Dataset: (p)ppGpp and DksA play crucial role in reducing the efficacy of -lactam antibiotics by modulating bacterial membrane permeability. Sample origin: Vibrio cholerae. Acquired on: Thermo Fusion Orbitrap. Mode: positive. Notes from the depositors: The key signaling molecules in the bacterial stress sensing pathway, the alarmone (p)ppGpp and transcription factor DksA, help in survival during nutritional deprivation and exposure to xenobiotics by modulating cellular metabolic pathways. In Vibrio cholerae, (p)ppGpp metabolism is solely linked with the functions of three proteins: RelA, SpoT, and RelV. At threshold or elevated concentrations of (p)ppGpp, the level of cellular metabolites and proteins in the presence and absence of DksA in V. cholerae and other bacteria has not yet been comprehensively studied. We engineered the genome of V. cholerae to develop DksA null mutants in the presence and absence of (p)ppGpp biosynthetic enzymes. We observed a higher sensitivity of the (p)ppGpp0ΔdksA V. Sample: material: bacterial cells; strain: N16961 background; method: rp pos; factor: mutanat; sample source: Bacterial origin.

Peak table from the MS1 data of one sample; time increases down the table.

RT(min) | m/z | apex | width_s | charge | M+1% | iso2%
6.43 | 263.2492 | 4.2e3 | 12 | - | - | -
6.43 | 211.1329 | 3.6e3 | 14 | - | - | -
6.43 | 365.1055 | 3.4e3 | 23 | - | - | -
6.46 | 438.2216 | 3.6e4 | 5 | - | - | -
6.46 | 418.0512 | 1.8e4 | 7 | - | - | -
6.46 | 428.5404 | 1.2e4 | 7 | - | - | -
6.46 | 181.0712 | 8.1e3 | 218 | - | - | -
6.46 | 488.2717 | 5.2e3 | 16 | - | - | -
6.46 | 209.1152 | 4.9e3 | 16 | - | - | -
6.46 | 115.0386 | 4.7e3 | 11 | - | - | -
6.46 | 252.1887 | 4.3e3 | 34 | - | - | -
6.49 | 365.2290 | 2.9e4 | 9 | 2 | 43 | -
6.49 | 543.7934 | 1.7e4 | 7 | - | - | -
6.49 | 195.0877 | 1.4e4 | 523 | - | - | -
6.49 | 253.2164 | 8.2e3 | 268 | - | - | -
6.49 | 71.0493 | 7.1e3 | 234 | - | - | -
6.49 | 227.1642 | 5.2e3 | 39 | - | - | -
6.49 | 181.0020 | 4.4e3 | 14 | - | - | -
6.49 | 335.8807 | 4.3e3 | 48 | - | - | -
6.49 | 594.1578 | 3.8e3 | 19 | - | - | -
6.49 | 112.0758 | 3.7e3 | 11 | - | - | -
6.51 | 169.0860 | 8.9e3 | 46 | - | - | -
6.51 | 225.1962 | 6.2e3 | 51 | - | - | -
6.51 | 211.2057 | 5.5e3 | 160 | - | - | -
6.51 | 255.1956 | 5.1e3 | 41 | - | - | -
6.51 | 284.9286 | 4.9e3 | 18 | - | - | -
6.51 | 357.0670 | 3.7e3 | 18 | - | - | -
6.54 | 159.1016 | 5.1e3 | 128 | - | - | -
6.54 | 229.2163 | 4.6e3 | 18 | - | - | -
6.54 | 110.1046 | 4.4e3 | 41 | - | - | -
6.54 | 164.1363 | 3.2e3 | 27 | - | - | -
6.57 | 344.2280 | 3.2e4 | 5 | - | - | -
6.57 | 327.2014 | 3.0e4 | 7 | - | - | -
6.57 | 521.7803 | 1.9e4 | 7 | - | - | -
6.57 | 388.8358 | 1.3e4 | 25 | - | - | -
6.57 | 333.2028 | 1.3e4 | 7 | - | - | -
6.57 | 394.3470 | 6.4e3 | 41 | - | - | -
6.57 | 331.2844 | 5.2e3 | 59 | - | - | -
6.57 | 341.2663 | 4.9e3 | 35 | - | - | -
6.57 | 175.1113 | 3.8e3 | 18 | - | - | -
6.57 | 215.1281 | 2.9e3 | 12 | - | - | -
6.60 | 360.2130 | 3.3e4 | 9 | - | - | -
6.60 | 501.0759 | 2.7e4 | 7 | - | - | -
6.60 | 514.2207 | 1.8e4 | 9 | - | - | -
6.60 | 378.1695 | 1.5e4 | 7 | - | - | -
6.60 | 343.1495 | 1.3e4 | 9 | - | - | -
6.60 | 157.0859 | 8.2e3 | 234 | - | - | -
6.60 | 372.1866 | 7.6e3 | 7 | - | - | -
6.60 | 469.0992 | 6.3e3 | 71 | - | - | -
6.60 | 199.1329 | 5.8e3 | 197 | - | - | -
6.60 | 165.1638 | 3.5e3 | 21 | - | - | -
6.63 | 527.3249 | 1.2e4 | 11 | 2 | 48 | -
6.63 | 336.1917 | 9.5e3 | 11 | - | - | -
6.63 | 151.0753 | 7.7e3 | 50 | - | - | -
6.63 | 461.2621 | 6.6e3 | 9 | - | - | -
6.63 | 151.9746 | 6.2e3 | 69 | - | - | -
6.63 | 163.1482 | 5.0e3 | 21 | - | - | -
6.63 | 191.0679 | 4.3e3 | 14 | - | - | -
6.63 | 181.0851 | 3.6e3 | 14 | - | - | -
6.66 | 490.7561 | 2.2e4 | 5 | - | - | -
6.66 | 677.8414 | 1.8e4 | 7 | - | - | -
6.66 | 595.8248 | 1.6e4 | 11 | 2 | 66 | -
6.66 | 161.0961 | 4.6e3 | 16 | - | - | -
6.66 | 237.1852 | 4.3e3 | 18 | - | - | -
6.69 | 387.2604 | 1.3e4 | 11 | - | - | -
6.69 | 631.3300 | 1.3e4 | 7 | - | - | -
6.69 | 416.8950 | 6.9e3 | 9 | - | - | -
6.69 | 320.1630 | 6.9e3 | 9 | - | - | -
6.69 | 282.2793 | 4.8e3 | 59 | - | - | -
6.69 | 520.1393 | 4.6e3 | 32 | - | - | -
6.72 | 205.0119 | 9.3e3 | 82 | - | - | -
6.72 | 183.0629 | 8.5e3 | 11 | - | - | -
6.72 | 86.0966 | 7.2e3 | 7 | - | - | -
6.72 | 243.2319 | 4.0e3 | 11 | - | - | -
6.75 | 328.2232 | 3.7e4 | 7 | - | - | -
6.75 | 392.1853 | 2.3e4 | 9 | - | - | -
6.75 | 474.2559 | 2.0e4 | 7 | - | - | -
6.75 | 288.1918 | 1.4e4 | 16 | - | - | -
6.75 | 616.3303 | 1.1e4 | 5 | - | - | -
6.75 | 364.1866 | 1.1e4 | 7 | - | - | -
6.75 | 143.0703 | 9.9e3 | 46 | - | - | -
6.75 | 263.1391 | 6.0e3 | 32 | - | - | -
6.75 | 165.0523 | 4.7e3 | 32 | - | - | -
6.75 | 81.0172 | 4.2e3 | 18 | - | - | -
6.75 | 177.0071 | 4.1e3 | 25 | - | - | -
6.75 | 172.9787 | 3.7e3 | 21 | - | - | -
6.78 | 615.3100 | 3.3e4 | 5 | 3 | 100 | -
6.78 | 621.8420 | 2.5e4 | 11 | 2 | 65 | -
6.78 | 165.0910 | 1.5e4 | 18 | - | - | -
6.78 | 183.1015 | 9.0e3 | 11 | - | - | -
6.78 | 521.8168 | 6.2e3 | 9 | - | - | -
6.78 | 112.0758 | 4.6e3 | 20 | - | - | -
6.78 | 206.0668 | 4.1e3 | 11 | - | - | -
6.78 | 152.9693 | 3.2e3 | 16 | - | - | -
6.81 | 348.2134 | 2.0e4 | 9 | 3 | 41 | -
6.81 | 120.9809 | 1.4e4 | 227 | - | - | -
6.81 | 394.2338 | 1.1e4 | 7 | - | - | -
6.81 | 591.5917 | 8.2e3 | 11 | - | - | -
6.81 | 149.9974 | 6.6e3 | 229 | - | - | -
6.81 | 130.0863 | 6.5e3 | 254 | - | - | -
6.81 | 195.1380 | 6.3e3 | 115 | - | - | -
6.81 | 197.1153 | 4.7e3 | 76 | - | - | -
6.81 | 117.1024 | 4.6e3 | 51 | - | - | -
6.81 | 181.0844 | 3.5e3 | 28 | - | - | -
6.84 | 450.5557 | 3.7e4 | 9 | 3 | 64 | -
6.84 | 217.1799 | 2.1e4 | 543 | - | - | -
6.84 | 514.3111 | 1.7e4 | 7 | - | - | -
6.84 | 377.2242 | 1.4e4 | 9 | - | - | -
6.84 | 707.8622 | 1.3e4 | 7 | - | - | -
6.84 | 221.1900 | 1.2e4 | 337 | - | - | -
6.84 | 171.0993 | 1.1e4 | 16 | - | - | -
6.84 | 173.1173 | 9.1e3 | 337 | - | - | -
6.84 | 675.3300 | 8.8e3 | 11 | - | - | -
6.84 | 132.0656 | 7.8e3 | 280 | - | - | -
6.84 | 587.3403 | 6.3e3 | 12 | - | - | -
6.84 | 137.0296 | 5.2e3 | 98 | - | - | -
6.84 | 165.1387 | 4.5e3 | 39 | - | - | -
6.84 | 332.2796 | 4.1e3 | 9 | - | - | -
6.84 | 141.0659 | 3.7e3 | 23 | - | - | -
6.87 | 302.2075 | 1.6e4 | 11 | - | - | -
6.87 | 125.0598 | 1.2e4 | 236 | - | - | -
6.87 | 479.1434 | 7.6e3 | 167 | - | - | -
6.87 | 265.2527 | 5.0e3 | 60 | - | - | -
6.87 | 209.0784 | 4.9e3 | 16 | - | - | -
6.87 | 203.1642 | 4.6e3 | 121 | - | - | -
6.87 | 81.0530 | 4.6e3 | 16 | - | - | -
6.87 | 281.2475 | 4.4e3 | 18 | - | - | -
6.87 | 292.2200 | 4.1e3 | 20 | - | - | -
6.87 | 191.1431 | 4.0e3 | 9 | - | - | -
6.87 | 71.9520 | 3.9e3 | 16 | - | - | -
6.90 | 346.1974 | 3.7e4 | 11 | - | - | -
6.90 | 448.5764 | 1.4e4 | 46 | 3 | 76 | -
6.90 | 601.3547 | 6.0e3 | 12 | - | - | -
6.90 | 195.1226 | 4.9e3 | 55 | - | - | -
6.90 | 199.0944 | 4.5e3 | 51 | - | - | -
6.90 | 348.1595 | 4.1e3 | 21 | - | - | -
6.93 | 328.2232 | 3.6e4 | 9 | - | - | -
6.93 | 528.3029 | 1.4e4 | 7 | - | - | -
6.93 | 421.3223 | 6.3e3 | 163 | - | - | -
6.93 | 469.0991 | 6.0e3 | 80 | - | - | -
6.93 | 430.0886 | 4.0e3 | 14 | - | - | -
6.96 | 513.7645 | 2.5e4 | 5 | - | - | -
6.96 | 141.0910 | 1.1e4 | 14 | - | - | -
6.96 | 135.0441 | 9.9e3 | 27 | - | - | -
6.96 | 195.0628 | 4.8e3 | 12 | - | - | -
6.96 | 142.9494 | 4.2e3 | 41 | - | - | -
6.99 | 238.0994 | 3.1e4 | 5 | - | - | -
6.99 | 360.1953 | 1.7e4 | 12 | - | - | -
6.99 | 488.2718 | 1.2e4 | 7 | - | - | -
6.99 | 165.0909 | 1.2e4 | 9 | - | - | -
6.99 | 345.2134 | 8.5e3 | 14 | - | - | -
6.99 | 82.9450 | 4.4e3 | 12 | - | - | -
6.99 | 250.2013 | 4.2e3 | 16 | - | - | -
6.99 | 252.1887 | 3.6e3 | 14 | - | - | -
7.02 | 742.3077 | 2.9e4 | 7 | - | - | -
7.02 | 438.5764 | 1.2e4 | 11 | 3 | 68 | -
7.02 | 173.0800 | 7.3e3 | 23 | - | - | -
7.02 | 299.1984 | 5.8e3 | 12 | - | - | -
7.02 | 163.1118 | 4.9e3 | 28 | - | - | -
7.02 | 93.0700 | 4.5e3 | 20 | - | - | -
7.02 | 150.0155 | 3.9e3 | 12 | - | - | -
7.02 | 236.2091 | 3.6e3 | 23 | - | - | -
7.05 | 162.9914 | 3.2e4 | 34 | - | - | -
7.05 | 394.1974 | 1.8e4 | 7 | - | - | -
7.05 | 531.2126 | 1.4e4 | 9 | - | - | -
7.05 | 400.9033 | 1.2e4 | 9 | - | - | -
7.05 | 424.1715 | 1.2e4 | 5 | - | - | -
7.05 | 447.2452 | 7.2e3 | 9 | - | - | -
7.05 | 155.0703 | 6.7e3 | 149 | - | - | -
7.05 | 208.1777 | 6.5e3 | 339 | - | - | -
7.05 | 116.0166 | 4.7e3 | 114 | - | - | -
7.05 | 137.0595 | 4.4e3 | 73 | - | - | -
7.05 | 129.0540 | 4.4e3 | 14 | - | - | -
7.08 | 502.2873 | 2.5e4 | 7 | - | - | -
7.08 | 809.9073 | 1.9e4 | 5 | 2 | 109 | -
7.08 | 519.1390 | 1.2e4 | 378 | - | - | -
7.08 | 171.1015 | 8.9e3 | 25 | - | - | -
7.08 | 227.1642 | 5.5e3 | 27 | - | - | -
7.11 | 481.5903 | 4.0e4 | 7 | 3 | 67 | -
7.11 | 209.1148 | 2.5e4 | 11 | - | - | -
7.11 | 127.0755 | 2.0e4 | 126 | - | - | -
7.11 | 169.1223 | 1.3e4 | 158 | - | - | -
7.11 | 342.2388 | 8.9e3 | 16 | - | - | -
7.11 | 647.3612 | 7.2e3 | 9 | - | - | -
7.11 | 136.1050 | 6.1e3 | 291 | - | - | -
7.11 | 167.0679 | 6.1e3 | 53 | - | - | -
7.11 | 136.0758 | 5.4e3 | 34 | - | - | -
7.11 | 244.8861 | 5.0e3 | 85 | - | - | -
7.11 | 211.1329 | 4.8e3 | 16 | - | - | -
7.11 | 594.1584 | 4.1e3 | 12 | - | - | -
7.11 | 165.1274 | 3.4e3 | 14 | - | - | -
7.14 | 417.2344 | 1.1e4 | 9 | - | - | -
7.14 | 343.7046 | 9.4e3 | 7 | - | - | -
7.14 | 116.1071 | 6.0e3 | 107 | - | - | -
7.14 | 165.9255 | 5.6e3 | 32 | - | - | -
7.14 | 145.0860 | 5.2e3 | 11 | - | - | -
7.14 | 197.1173 | 4.6e3 | 21 | - | - | -
7.14 | 289.2374 | 4.0e3 | 21 | - | - | -
7.16 | 670.3351 | 3.2e4 | 5 | 3 | 63 | -
7.16 | 477.1464 | 2.9e4 | 287 | - | - | -
